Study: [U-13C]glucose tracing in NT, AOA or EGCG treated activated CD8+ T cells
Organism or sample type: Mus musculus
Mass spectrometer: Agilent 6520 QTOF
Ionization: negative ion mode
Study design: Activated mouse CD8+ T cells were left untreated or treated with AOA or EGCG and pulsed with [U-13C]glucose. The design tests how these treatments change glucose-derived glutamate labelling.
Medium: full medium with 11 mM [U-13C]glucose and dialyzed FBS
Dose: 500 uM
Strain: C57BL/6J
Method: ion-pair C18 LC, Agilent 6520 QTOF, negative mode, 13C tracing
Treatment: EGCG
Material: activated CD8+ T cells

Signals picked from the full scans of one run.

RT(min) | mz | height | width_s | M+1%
5.51 | 1297.826 | 1.6e3 | 3 | 18
5.51 | 967.124 | 1.4e3 | 3 | 81
5.51 | 788.300 | 1.4e3 | 2 | -
5.51 | 815.264 | 1.3e3 | 2 | -
5.51 | 966.120 | 1.3e3 | 3 | -
5.51 | 743.326 | 1.3e3 | 3 | -
5.51 | 1221.894 | 1.2e3 | 3 | -
5.51 | 1375.753 | 1.2e3 | 3 | 53
5.52 | 776.297 | 4.5e3 | 3 | 20
5.52 | 852.227 | 3.5e3 | 5 | 15
5.52 | 1225.888 | 3.5e3 | 3 | 21
5.52 | 928.157 | 3.4e3 | 3 | -
5.52 | 338.690 | 3.0e3 | 5 | -
5.52 | 817.258 | 2.6e3 | 3 | -
5.52 | 818.258 | 2.4e3 | 3 | -
5.52 | 860.219 | 2.3e3 | 3 | -
5.52 | 926.161 | 2.2e3 | 3 | 45
5.52 | 1305.815 | 1.9e3 | 3 | 22
5.52 | 934.152 | 1.8e3 | 3 | 23
5.52 | 488.563 | 1.8e3 | 4 | -
5.52 | 1149.958 | 1.3e3 | 3 | 46
5.52 | 1155.953 | 1.2e3 | 3 | 48
5.52 | 710.354 | 4.4e3 | 4 | -
5.52 | 700.366 | 1.5e3 | 5 | -
5.52 | 1040.053 | 1.3e3 | 3 | -
5.52 | 862.227 | 1.3e3 | 3 | -
5.53 | 626.433 | 2.0e3 | 6 | -
5.57 | 208.065 | 1.3e3 | 4 | -
5.58 | 344.724 | 2.0e3 | 5 | -
5.58 | 179.056 | 1.4e3 | 6 | -
5.58 | 490.591 | 2.5e3 | 6 | -
5.58 | 266.797 | 1.7e3 | 3 | -
5.58 | 120.928 | 2.8e3 | 6 | -
5.58 | 268.794 | 2.3e3 | 5 | -
5.58 | 340.727 | 1.8e3 | 5 | -
5.58 | 568.520 | 1.7e3 | 5 | -
5.58 | 134.893 | 1.2e3 | 6 | -
5.58 | 644.450 | 1.2e3 | 5 | -
5.59 | 492.589 | 2.5e3 | 5 | -
5.59 | 564.524 | 2.0e3 | 5 | -
5.59 | 642.452 | 1.7e3 | 5 | -
5.59 | 864.249 | 1.2e3 | 5 | -
5.59 | 340.730 | 1.8e3 | 4 | -
5.59 | 416.659 | 1.8e3 | 5 | -
5.59 | 494.586 | 1.8e3 | 5 | -
5.59 | 790.316 | 1.6e3 | 5 | -
5.59 | 788.313 | 1.6e3 | 4 | -
5.59 | 1014.109 | 1.4e3 | 4 | -
5.60 | 566.522 | 2.2e3 | 5 | -
5.60 | 640.454 | 2.0e3 | 5 | -
5.60 | 270.792 | 1.1e3 | 6 | -
5.60 | 342.727 | 3.0e3 | 5 | -
5.60 | 716.385 | 1.7e3 | 5 | -
5.60 | 638.450 | 1.6e3 | 4 | -
5.60 | 792.315 | 1.2e3 | 5 | -
5.61 | 820.259 | 1.3e3 | 6 | -
5.61 | 862.248 | 1.3e3 | 4 | -
5.61 | 266.796 | 2.2e3 | 3 | -
5.61 | 714.385 | 1.7e3 | 5 | -
5.61 | 712.373 | 1.6e3 | 4 | -
5.62 | 418.656 | 1.5e3 | 5 | -
5.62 | 562.499 | 1.5e3 | 4 | -
5.62 | 488.573 | 1.4e3 | 2 | -
5.62 | 113.081 | 1.3e3 | 1 | -
5.62 | 821.265 | 1.2e3 | 5 | -
5.62 | 860.227 | 1.6e3 | 8 | -
5.62 | 786.295 | 2.2e3 | 7 | -
5.64 | 205.946 | 2.4e3 | 1 | -
5.64 | 986.113 | 1.2e3 | 4 | -
5.64 | 542.517 | 1.1e3 | 6 | -
5.66 | 114.894 | 1.5e3 | 7 | -
5.67 | 562.488 | 1.8e3 | 4 | -
5.67 | 488.557 | 1.4e3 | 3 | -
5.67 | 188.827 | 1.2e3 | 5 | -
5.68 | 186.918 | 2.5e3 | 14 | -
5.68 | 466.586 | 1.3e3 | 6 | -
5.68 | 316.724 | 2.5e3 | 5 | -
5.68 | 318.722 | 1.9e3 | 5 | -
5.68 | 540.521 | 1.2e3 | 7 | -
5.69 | 314.726 | 1.5e3 | 3 | -
5.69 | 242.790 | 1.3e3 | 5 | -
5.72 | 248.975 | 2.1e3 | 4 | -
5.73 | 174.840 | 1.3e3 | 8 | -
5.74 | 172.843 | 1.2e3 | 9 | -
5.74 | 134.893 | 1.1e3 | 3 | -
5.75 | 1033.990 | 1.3e3 | 6 | 36
5.75 | 119.036 | 1.2e3 | 9 | -
5.76 | 957.971 | 4.2e3 | 9 | -
5.76 | 201.802 | 1.6e3 | 7 | -
5.77 | 179.056 | 2.7e3 | 6 | -
5.77 | 132.868 | 1.2e3 | 8 | -
5.78 | 134.865 | 1.6e3 | 6 | -
5.78 | 226.980 | 1.5e3 | 5 | -
5.79 | 164.836 | 3.6e3 | 7 | -
5.79 | 248.972 | 2.5e3 | 10 | -
5.80 | 217.029 | 2.2e3 | 4 | -
5.81 | 244.094 | 1.7e3 | 1 | -
5.82 | 956.977 | 2.7e3 | 9 | -
5.82 | 134.894 | 1.4e3 | 2 | -
5.85 | 568.614 | 2.2e3 | 6 | -
5.85 | 220.869 | 2.1e3 | 2 | -
5.86 | 338.786 | 2.4e3 | 4 | -
5.86 | 672.513 | 1.3e3 | 2 | -
5.86 | 587.572 | 1.2e3 | 2 | -
5.86 | 732.472 | 3.3e3 | 7 | 47
5.86 | 763.449 | 2.6e3 | 6 | -
5.87 | 508.641 | 2.4e3 | 3 | -
5.87 | 821.412 | 1.4e3 | 2 | -
5.87 | 1090.216 | 2.4e3 | 7 | -
5.87 | 623.557 | 2.0e3 | 7 | -
5.88 | 858.383 | 3.5e3 | 7 | -
5.88 | 908.347 | 3.3e3 | 7 | -
5.88 | 851.387 | 2.5e3 | 6 | -
5.88 | 821.408 | 1.7e3 | 7 | -
5.88 | 1316.059 | 1.3e3 | 6 | -
5.88 | 1061.240 | 1.2e3 | 7 | -
5.88 | 966.305 | 4.3e3 | 7 | -
5.88 | 882.364 | 3.5e3 | 7 | -
5.88 | 822.408 | 2.7e3 | 7 | -
5.88 | 626.569 | 2.5e3 | 5 | -
5.88 | 672.517 | 1.7e3 | 7 | -
5.88 | 886.365 | 1.5e3 | 7 | -
5.88 | 587.577 | 1.5e3 | 7 | -
5.88 | 791.431 | 1.4e3 | 6 | -
5.88 | 906.349 | 1.3e3 | 6 | 40
5.89 | 795.425 | 4.0e3 | 6 | -
5.89 | 1320.051 | 3.1e3 | 6 | -
5.89 | 971.300 | 2.6e3 | 6 | -
5.89 | 848.389 | 2.5e3 | 7 | 30
5.89 | 1059.237 | 2.2e3 | 6 | -
5.89 | 943.321 | 2.1e3 | 6 | -
5.89 | 939.324 | 2.1e3 | 6 | -
5.89 | 705.491 | 1.4e3 | 6 | -
5.89 | 1261.094 | 1.2e3 | 6 | -
5.89 | 1495.925 | 1.1e3 | 6 | -
5.90 | 974.298 | 4.4e3 | 7 | -
5.90 | 855.385 | 2.7e3 | 7 | -
5.90 | 799.430 | 1.6e3 | 7 | -
5.90 | 1439.966 | 1.4e3 | 6 | -
5.90 | 1379.012 | 1.2e3 | 6 | -
5.90 | 1266.093 | 1.1e3 | 6 | -
5.90 | 824.405 | 3.8e3 | 6 | -
5.90 | 883.364 | 3.3e3 | 6 | 88
5.90 | 214.836 | 3.0e3 | 7 | -
5.90 | 588.574 | 2.7e3 | 7 | -
5.90 | 768.447 | 2.7e3 | 7 | -
5.90 | 880.367 | 2.1e3 | 6 | -
5.90 | 909.347 | 1.8e3 | 7 | -
5.90 | 964.306 | 1.8e3 | 7 | -
5.90 | 915.345 | 1.7e3 | 6 | -
5.90 | 1143.179 | 1.5e3 | 6 | -
5.90 | 1062.239 | 1.3e3 | 6 | -
5.90 | 1435.970 | 1.3e3 | 6 | 88
5.90 | 765.447 | 4.3e3 | 7 | -
5.90 | 651.529 | 3.5e3 | 6 | -
5.90 | 1086.219 | 3.2e3 | 6 | -
5.90 | 826.405 | 2.8e3 | 6 | -
5.90 | 940.322 | 2.5e3 | 7 | -
5.90 | 675.513 | 2.4e3 | 6 | -
5.90 | 1144.177 | 2.2e3 | 7 | 74
5.90 | 706.489 | 2.0e3 | 6 | -
5.90 | 593.574 | 2.0e3 | 7 | 58
5.90 | 1234.113 | 1.7e3 | 6 | -
5.90 | 1085.220 | 1.6e3 | 6 | -
5.90 | 879.368 | 1.3e3 | 6 | -
5.91 | 677.510 | 4.4e3 | 6 | -
5.91 | 646.534 | 3.5e3 | 6 | -
5.91 | 614.557 | 2.9e3 | 7 | 27
5.91 | 998.282 | 2.4e3 | 6 | -
5.91 | 1204.134 | 2.2e3 | 6 | 70
5.91 | 967.305 | 1.5e3 | 7 | -
5.91 | 1264.092 | 1.4e3 | 6 | -
5.91 | 1177.155 | 1.4e3 | 6 | 75
5.91 | 1142.181 | 1.3e3 | 6 | -
5.91 | 1231.116 | 1.2e3 | 5 | -
5.91 | 975.307 | 1.1e3 | 6 | -
5.91 | 767.446 | 3.8e3 | 6 | -
5.91 | 735.470 | 3.8e3 | 7 | -
5.91 | 1088.217 | 3.6e3 | 7 | 51
5.91 | 617.554 | 3.4e3 | 6 | -
5.91 | 913.343 | 2.9e3 | 6 | -
5.91 | 1318.054 | 2.6e3 | 6 | 33
5.91 | 707.489 | 2.1e3 | 6 | -
5.91 | 681.512 | 2.0e3 | 7 | -
5.91 | 1057.239 | 1.9e3 | 6 | -
5.91 | 1118.196 | 1.8e3 | 5 | 71
5.91 | 1437.967 | 1.6e3 | 6 | 80
5.91 | 938.326 | 1.5e3 | 6 | -
5.91 | 1173.159 | 1.4e3 | 6 | 99
5.91 | 788.432 | 1.4e3 | 4 | -
5.91 | 1114.201 | 1.3e3 | 6 | -
5.91 | 1022.272 | 1.2e3 | 2 | -
5.92 | 823.406 | 3.6e3 | 6 | -
5.92 | 853.384 | 3.5e3 | 6 | -
5.92 | 1322.049 | 3.3e3 | 7 | -
5.92 | 390.710 | 3.3e3 | 7 | -
5.92 | 592.571 | 3.1e3 | 6 | -
5.92 | 881.366 | 2.9e3 | 6 | -
5.92 | 1146.175 | 2.7e3 | 6 | 62
5.92 | 999.281 | 2.6e3 | 6 | 92
